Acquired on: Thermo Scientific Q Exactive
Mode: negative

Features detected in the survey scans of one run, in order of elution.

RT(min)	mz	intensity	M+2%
1.04	155.035	4.1e4	-
1.07	137.892	9.7e4	-
1.07	143.915	7.0e4	-
1.07	114.921	4.5e4	-
1.08	123.989	1.5e5	-
1.08	135.895	1.1e5	-
1.08	132.900	5.7e4	-
1.08	145.971	5.3e4	-
1.10	159.939	1.8e5	-
1.10	695.312	1.6e5	-
1.10	470.938	1.3e5	-
1.11	672.149	2.1e5	-
1.11	423.074	1.9e5	-
1.11	117.929	1.7e5	-
1.11	433.140	1.6e5	-
1.11	673.149	1.6e5	-
1.11	367.172	1.5e5	-
1.11	468.941	1.4e5	-
1.11	497.092	1.2e5	-
1.11	484.954	1.1e5	-
1.11	458.920	1.1e5	-
1.11	482.957	1.1e5	-
1.11	434.980	1.1e5	-
1.11	516.918	1.1e5	-
1.11	374.176	9.9e4	-
1.11	676.107	8.5e4	-
1.11	425.071	8.5e4	-
1.11	502.902	7.3e4	-
1.11	396.901	6.0e4	-
1.12	417.598	2.7e5	-
1.12	443.247	2.3e5	-
1.12	447.118	1.8e5	-
1.12	151.006	1.7e5	-
1.12	329.155	1.6e5	-
1.12	521.137	1.5e5	-
1.12	420.965	1.4e5	-
1.12	535.283	1.4e5	-
1.12	445.353	1.4e5	-
1.12	456.923	1.4e5	-
1.12	402.135	1.3e5	-
